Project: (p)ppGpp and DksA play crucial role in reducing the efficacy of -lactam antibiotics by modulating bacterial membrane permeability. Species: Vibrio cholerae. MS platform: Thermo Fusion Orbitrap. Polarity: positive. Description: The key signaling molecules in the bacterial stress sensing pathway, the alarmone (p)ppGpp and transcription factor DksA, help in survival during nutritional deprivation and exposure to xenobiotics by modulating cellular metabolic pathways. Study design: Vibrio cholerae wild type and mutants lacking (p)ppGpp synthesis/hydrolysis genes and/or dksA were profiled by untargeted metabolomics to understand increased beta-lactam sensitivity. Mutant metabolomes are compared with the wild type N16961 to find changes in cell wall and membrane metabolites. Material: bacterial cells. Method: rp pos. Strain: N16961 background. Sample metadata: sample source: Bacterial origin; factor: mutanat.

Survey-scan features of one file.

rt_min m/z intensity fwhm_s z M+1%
4.80 261.1445 2.6e5 9 1 12
4.86 255.0588 2.1e5 20 1 9
4.86 233.0769 7.9e4 20 - -
4.86 260.1605 7.5e4 7 - -
4.86 215.0663 4.0e4 20 - -
4.89 302.1963 4.0e5 5 1 16
4.92 220.1180 1.4e5 5 - -
4.92 229.1547 5.8e4 5 - -
4.92 203.1391 4.6e4 7 - -
4.95 209.0421 1.9e5 5 - -
4.95 169.0496 1.2e5 5 - -
4.95 497.1161 5.9e4 5 - -
4.98 671.8520 5.6e4 5 2 57
5.00 243.1830 1.7e5 5 - -
5.00 233.1496 1.5e5 7 - -
5.03 261.1446 5.7e4 9 - -
5.06 376.6824 9.4e4 7 - -
5.09 360.2130 4.2e4 5 - -
5.12 326.1097 2.0e6 7 1 12
5.12 348.0915 3.1e5 7 1 13
5.12 152.0567 8.1e4 7 - -
5.15 401.7373 6.4e4 5 2 46
5.18 311.0987 4.2e5 5 - -
5.18 231.1703 1.7e5 7 - -
5.18 333.0806 1.6e5 5 - -
5.18 719.3095 1.5e5 5 - -
5.18 137.0459 4.4e4 5 - -
5.21 403.1276 4.7e4 247 - -
5.24 137.1327 5.8e5 527 - -
5.27 730.2428 1.7e5 7 1 35
5.27 229.1547 1.6e5 11 1 13
5.27 487.2875 1.5e5 5 - -
5.27 365.6251 1.5e5 5 2 28
5.30 302.2075 7.2e4 5 1 13
5.36 487.7616 4.8e4 7 - -
5.48 163.9767 1.1e5 300 - -
5.48 293.1910 7.1e4 5 - -
5.51 205.0973 5.4e5 7 1 11
5.51 298.0969 4.2e5 5 - -
5.51 188.0706 1.7e5 5 - -
5.51 231.1703 1.6e5 7 - -
5.51 549.0782 1.2e5 7 2 40
5.54 473.2538 2.2e5 5 2 43
5.54 728.2272 7.5e4 7 1 33
5.54 227.1754 4.4e4 5 - -
5.63 296.1355 1.2e6 7 1 13
5.69 149.0026 1.2e5 271 - -
5.69 174.0220 5.7e4 11 - -
5.72 396.5441 6.3e4 9 2 24
5.72 383.1944 5.3e4 5 - -
5.80 316.2119 5.5e4 5 - -
5.83 371.2167 1.4e5 9 3 38
5.86 231.1704 3.6e5 7 1 12
6.01 591.2987 6.8e4 5 - -
6.04 786.1647 7.8e4 7 1 39
6.04 185.0808 6.2e4 14 1 11
6.07 316.2232 1.0e5 5 - -
6.07 207.0628 4.7e4 18 1 13
6.10 346.1974 1.8e5 7 1 13
6.34 162.9914 4.4e4 59 - -
6.37 245.1860 5.7e4 7 - -
6.46 450.2166 1.6e5 5 2 46
6.51 674.3721 6.3e4 7 - -
6.54 162.9914 4.8e4 28 - -
6.57 125.0390 5.6e4 232 - -
6.60 457.1120 2.4e5 7 - -
6.63 452.2300 9.1e4 7 3 64
6.75 245.1860 3.7e5 7 1 13
6.78 541.2800 2.0e5 7 2 51
6.78 615.3099 4.1e4 5 3 123
6.90 111.1169 7.8e4 603 - -
7.02 474.5845 7.2e4 9 3 67
7.02 445.5737 4.2e4 9 3 73
7.02 162.9914 4.0e4 21 - -
7.08 809.9073 5.1e4 5 1 41
7.08 563.2728 5.0e4 7 3 92
7.13 340.2595 1.2e5 7 - -
7.13 377.1456 1.1e5 5 - -
7.13 362.2415 9.3e4 7 1 16
7.13 501.2526 9.1e4 5 3 77
7.13 332.2180 7.7e4 9 - -
7.19 507.6073 7.5e4 7 3 94
7.19 573.7933 7.1e4 5 2 54
7.19 609.3118 5.4e4 5 2 41
7.22 360.2130 1.5e5 9 1 17
7.22 536.7767 5.0e4 5 - -
7.25 443.7661 5.2e4 7 2 50
7.25 236.6784 4.7e4 7 2 23
7.25 432.2805 4.5e4 7 - -
7.28 279.1704 5.5e4 7 - -
7.34 590.2676 1.5e5 7 2 66
7.34 162.9914 3.9e4 37 - -
7.37 607.3017 4.3e4 7 - -
7.43 330.2388 4.3e4 9 - -
7.46 239.0890 7.5e4 9 - -
7.46 631.3300 5.1e4 5 - -
7.46 217.1071 4.3e4 9 - -
7.55 236.1129 6.5e4 5 - -
7.58 241.0683 1.6e5 7 - -
7.58 159.0653 5.3e4 7 - -
7.61 301.1687 4.7e4 300 - -
7.64 520.3329 4.7e4 7 - -
7.67 182.1903 5.9e4 7 - -
7.76 614.8143 1.1e5 5 2 55
7.79 87.0806 1.1e5 144 - -
7.81 111.0806 1.2e5 20 1 9
7.84 199.0941 1.2e5 11 1 12
7.87 674.8592 5.6e4 7 - -
7.87 344.2545 5.2e4 9 - -
7.90 630.3822 5.5e4 5 - -
7.90 175.0358 5.1e4 21 - -
7.90 197.0178 4.2e4 16 - -
7.93 611.1972 4.1e4 7 - -
7.96 655.6728 8.4e4 5 3 93
7.99 694.3756 7.7e4 5 2 60
8.11 487.2190 1.5e6 7 1 25
8.11 288.2533 8.2e4 12 1 15
8.14 321.1309 1.5e5 9 1 15
8.14 167.1043 4.1e4 7 - -
8.20 142.1227 7.3e4 20 1 10
8.26 185.1149 9.6e5 9 1 9
8.26 163.1329 4.0e5 9 1 9
8.26 107.0704 6.8e4 9 - -
8.26 304.2483 5.2e4 20 1 14
8.29 103.0755 9.3e4 122 - -
8.29 89.0598 4.1e4 11 - -
8.32 223.1304 1.0e5 11 1 13
8.35 211.0941 1.3e5 9 - -
8.35 290.2690 5.8e4 16 - -
8.38 171.1492 4.7e4 16 - -
8.41 116.9860 3.0e5 236 1 3
8.44 217.0471 1.1e5 7 - -
8.44 118.9791 7.3e4 43 - -
8.44 729.3960 5.6e4 7 2 72
8.44 163.0390 4.8e4 9 - -
8.47 197.0784 7.9e4 9 - -
8.47 288.2533 4.7e4 7 - -
8.49 163.0753 5.6e4 5 - -
8.49 185.0573 4.6e4 7 - -
8.52 83.0857 5.8e4 41 - -
8.52 317.1411 4.0e4 96 - -
8.55 134.9966 1.3e5 282 - -
8.61 116.9860 3.2e5 37 - -
8.61 150.9689 1.1e5 92 - -
8.64 132.9583 2.6e5 158 1 3
8.64 288.2533 5.5e4 5 - -
8.67 139.0754 4.3e4 25 - -
8.70 213.1098 7.1e6 7 1 10
8.70 191.1278 2.7e6 7 1 11
8.70 73.0286 5.5e5 7 1 3
8.70 208.1544 4.8e5 7 1 10
8.70 275.0802 1.6e5 7 - -
8.70 135.0652 1.5e5 7 - -
8.70 291.0525 1.1e5 7 - -
8.70 229.0836 8.7e4 7 - -
8.70 259.1026 4.7e4 5 - -
8.70 236.1856 4.3e4 5 - -
8.73 211.1330 1.6e6 7 1 12
8.73 233.1149 1.1e6 7 1 12
8.73 423.2353 2.0e5 5 - -
8.73 759.1833 1.4e5 14 1 41
8.76 271.0941 1.6e5 7 - -
8.76 249.1123 8.2e4 7 - -
8.76 266.1387 4.5e4 5 - -
8.82 164.9845 1.1e5 162 - -
8.82 257.1359 9.5e4 7 - -
8.82 261.1097 5.3e4 9 - -
8.85 118.9791 8.3e4 119 - -
8.85 288.2533 7.0e4 9 - -
8.85 136.0734 5.4e4 277 - -
8.88 117.0911 1.3e5 34 1 7
8.88 237.1097 5.4e4 7 - -
8.88 219.0992 5.2e4 7 - -
8.91 246.2428 1.5e5 7 - -
8.91 211.1693 6.4e4 11 1 11
8.91 290.2690 5.6e4 11 - -
8.94 750.1882 2.7e5 7 1 48
8.94 772.1705 1.1e5 7 - -
8.94 227.1254 1.1e5 7 - -
8.97 193.1587 1.2e5 9 - -
8.97 233.1512 1.1e5 9 - -
8.97 207.0992 5.9e4 7 - -
9.00 441.1521 4.2e4 9 1 28
9.03 335.2541 5.1e4 11 1 22
9.03 167.1067 4.1e4 25 - -
9.06 297.2400 3.7e5 176 1 18
9.06 275.0890 4.8e4 7 - -
9.06 290.2690 4.1e4 12 - -
9.09 239.1983 7.7e5 298 1 14
9.09 133.0347 1.6e5 213 1 4
9.09 221.1536 6.7e4 44 - -
9.11 239.1618 1.1e5 256 - -
9.11 301.1410 4.5e4 41 1 20
9.14 245.0786 7.9e5 5 1 11
9.14 223.0965 2.3e5 7 - -
9.14 193.1587 1.6e5 7 1 14
9.14 233.1512 1.3e5 7 1 13
9.17 177.0547 2.1e5 7 - -
9.17 149.0234 6.2e4 9 - -
9.17 97.1013 5.2e4 20 - -
9.20 268.1544 4.3e5 5 1 14
9.20 273.1098 3.5e5 5 1 16
9.20 283.2244 1.9e5 184 - -
9.20 213.1461 1.2e5 7 - -
9.20 191.1067 7.6e4 14 1 14
9.20 283.1541 6.3e4 7 - -
9.20 213.0887 5.1e4 12 - -
9.23 162.0762 3.6e5 206 1 6
9.23 79.0214 1.3e5 138 - -
9.23 301.1047 1.1e5 7 - -
9.23 209.1148 4.2e4 11 - -
9.26 228.1959 9.3e5 7 1 14
9.26 282.2041 6.7e5 7 1 14
9.26 277.1411 6.7e5 7 1 16
9.26 255.1594 6.7e5 5 1 16
9.26 272.1857 2.9e5 7 - -
9.26 250.1778 2.0e5 7 - -
9.26 134.0813 4.6e4 186 - -
9.26 219.1355 4.3e4 12 - -
9.26 197.1536 4.3e4 44 - -
9.29 158.1541 7.3e5 7 - -
9.29 180.1359 1.9e5 7 - -
9.29 193.1199 1.4e5 7 - -
9.29 247.1305 1.3e5 9 1 12
9.29 171.1380 1.1e5 7 - -
9.29 215.1254 5.9e4 149 - -
9.29 242.1751 4.8e4 5 - -
9.29 253.0835 4.1e4 7 - -
9.32 409.1624 1.4e6 7 - -
9.32 404.2070 1.2e6 7 - -
9.32 387.1803 6.8e5 7 - -
9.32 195.1380 7.3e4 9 - -
9.32 223.1330 4.4e4 9 - -
9.32 135.0805 4.2e4 7 - -
9.35 353.6397 3.4e5 5 2 37
9.35 482.3242 1.6e5 21 1 27
9.38 616.1768 2.8e5 5 - -
9.38 706.2718 2.2e5 7 1 41
9.38 235.1693 9.7e4 9 - -
9.38 179.1067 7.0e4 7 - -
9.38 223.1693 5.2e4 18 - -
9.38 289.1409 4.2e4 5 - -
9.44 376.2597 4.9e7 7 1 22
9.44 398.2416 1.7e7 9 1 22
9.44 393.2862 1.4e7 9 1 23
9.44 773.4937 1.0e7 5 1 47
9.44 768.5381 4.5e6 5 1 46
9.44 752.5148 1.3e6 5 - -
9.44 421.3173 7.1e5 9 1 27
9.44 476.1842 5.1e5 5 1 22
9.44 449.3486 4.8e5 9 1 28
9.44 444.2343 3.1e5 5 1 28
9.44 230.2478 2.7e5 7 1 14
9.44 414.2154 2.1e5 7 1 29
9.44 455.3017 2.0e5 7 1 32
9.44 456.2000 1.2e5 5 - -
9.44 796.5693 1.1e5 7 1 57
9.44 463.3279 1.1e5 7 1 21
9.44 432.1791 9.7e4 5 - -
9.44 465.3073 6.3e4 7 - -
9.44 466.2291 5.2e4 7 - -
9.44 658.4765 4.4e4 7 - -
9.44 824.6006 4.1e4 7 - -
9.47 537.3282 4.2e5 7 1 30
9.47 672.4923 7.3e4 7 1 43
9.47 509.3335 6.2e4 7 - -
9.47 225.1961 4.9e4 9 - -
9.50 219.1591 2.0e5 7 - -
9.53 241.1411 5.8e5 7 1 13
9.53 311.1853 3.3e5 5 - -
9.53 251.1278 2.6e5 7 - -
9.53 273.1097 2.5e5 7 - -
9.53 333.1672 2.4e5 5 - -
9.53 415.3168 5.7e4 7 - -
9.56 317.1724 3.7e5 7 - -
9.56 583.2552 2.0e5 7 1 33
9.56 449.1489 2.0e5 5 - -
9.56 277.1799 1.5e5 7 - -
9.56 425.1571 5.3e4 7 - -
9.56 175.1117 4.6e4 9 - -
9.56 371.3157 4.4e4 89 1 25
9.59 297.2400 3.5e5 103 1 19
9.59 288.2897 2.1e5 11 1 17
9.59 410.2206 2.0e5 5 - -
9.59 295.1905 1.9e5 5 - -
9.59 427.2471 1.4e5 5 - -
9.59 213.1097 1.3e5 73 - -
9.59 240.2015 8.8e4 78 - -
9.59 434.1997 8.7e4 5 - -
9.59 201.1250 5.8e4 12 - -
9.59 217.1222 5.7e4 7 - -
9.62 304.3000 6.9e6 7 1 23
9.62 244.2635 6.6e4 9 - -
9.62 170.0964 5.0e4 9 - -
9.62 271.1304 4.7e4 7 - -
9.62 249.1462 4.2e4 9 - -
9.65 201.1274 4.6e4 7 - -
9.68 437.1936 1.9e6 7 1 26
9.68 432.2382 1.8e6 7 1 26
9.68 415.2116 1.1e6 7 1 27
9.68 249.1849 3.0e5 11 - -
9.68 149.0961 1.1e5 7 - -
9.68 379.2819 5.7e4 16 1 21
9.70 195.1015 1.2e5 7 - -
9.70 181.1587 1.0e5 9 - -
9.70 260.1645 9.9e4 5 - -
9.70 203.1407 4.9e4 9 - -
9.73 233.1538 1.2e5 9 - -
9.73 273.1097 7.8e4 7 - -
9.76 369.3113 5.3e5 5 1 21
9.76 239.1618 2.9e5 9 1 12
9.76 283.2244 2.1e5 87 - -
9.76 387.1932 2.0e5 5 - -
9.76 315.1567 2.0e5 7 - -
9.76 293.1748 2.0e5 7 - -
9.76 244.2271 6.9e4 7 - -
9.79 228.1958 1.1e5 7 - -
9.79 256.2999 7.6e4 7 - -
9.79 296.2196 7.2e4 7 - -
9.79 251.1260 7.2e4 9 - -
9.79 215.1254 6.4e4 96 - -
9.79 286.2741 5.6e4 5 - -
9.82 414.2364 4.9e5 5 - -
9.82 392.2545 4.8e5 5 - -
9.82 179.1430 2.0e5 16 1 13
9.82 185.1148 5.6e4 77 - -
9.85 343.2956 8.3e5 7 - -
9.85 341.0607 6.2e4 7 - -
9.88 243.1355 9.6e4 7 - -
9.88 221.1537 7.3e4 16 - -
9.88 136.0733 5.5e4 84 - -
9.91 221.1512 5.6e5 5 1 12
9.91 199.1693 5.6e5 9 1 13
9.91 181.1587 1.8e5 7 - -
9.91 261.1461 1.7e5 5 - -
9.91 387.3218 1.5e5 5 - -
9.91 316.3211 8.1e4 12 1 26
9.94 332.3313 2.3e6 7 1 25
9.94 203.1431 3.7e5 9 1 15
9.94 225.1250 1.3e5 9 - -
9.94 568.5663 1.2e5 46 - -
9.94 717.4685 7.2e4 50 1 39
9.94 395.3132 4.6e4 12 - -
9.94 371.3267 4.2e4 7 - -
9.97 301.1774 1.7e5 11 - -
9.97 296.2222 1.5e5 5 - -
9.97 251.1644 1.4e5 7 - -
9.97 760.4863 7.3e4 41 1 42
9.97 385.7245 6.6e4 41 - -
9.97 521.4565 5.2e4 86 1 35
9.97 287.2007 4.9e4 7 - -
9.97 379.2819 4.8e4 12 - -
9.97 623.5358 4.3e4 36 1 38
9.97 695.4859 4.3e4 46 1 35
10.00 512.5040 3.3e6 23 1 35
10.03 235.1693 5.7e5 7 1 17
10.03 277.1799 2.9e5 7 1 17
10.03 255.1566 9.0e4 116 - -
10.03 101.0033 8.6e4 93 - -
10.03 569.5697 4.8e4 48 1 22
10.03 257.1511 4.4e4 7 - -
10.03 221.1172 4.1e4 7 - -
10.03 381.2611 3.9e4 11 - -
10.06 716.5228 4.8e6 45 1 44
10.06 738.5041 5.7e5 36 1 45
10.06 193.1587 4.2e5 12 1 13
10.06 377.7384 1.6e5 43 2 47
10.06 215.1406 1.4e5 12 1 16
10.06 523.4722 1.0e5 55 1 39
10.06 508.3398 4.8e4 9 1 31
10.09 249.1849 1.6e5 7 - -
10.09 369.7497 8.1e4 43 - -
10.09 424.2459 7.8e4 11 - -
10.09 330.3366 7.3e4 7 - -
10.09 288.2533 5.4e4 11 - -
10.09 219.1743 4.9e4 23 - -
10.09 267.1566 4.2e4 14 - -
10.12 337.2349 1.7e5 7 1 16
10.12 284.3312 9.6e4 7 - -
10.12 332.2795 6.3e4 7 - -
10.12 163.1118 4.9e4 18 - -
10.12 678.5072 4.6e4 43 1 44
10.12 237.1851 3.9e4 7 - -
10.15 298.2741 6.8e5 5 - -
10.15 200.2009 4.8e5 7 - -
10.15 743.4838 5.6e4 50 1 58
10.15 281.1722 5.5e4 12 - -
10.15 340.3574 4.2e4 18 1 21
10.18 304.2999 4.1e5 11 1 25
10.18 242.2842 2.8e5 5 - -
10.18 298.3104 1.8e5 11 1 21
10.18 191.1430 4.8e4 9 - -
10.18 394.3292 4.2e4 9 - -
10.21 372.3472 1.4e5 9 1 24
10.21 288.1958 9.0e4 5 - -
10.21 634.4441 8.6e4 27 1 39
10.21 217.1587 4.4e4 11 - -
10.24 301.1411 2.1e6 7 1 17
10.24 279.1592 1.8e6 7 1 18
10.24 162.0761 3.6e5 103 - -
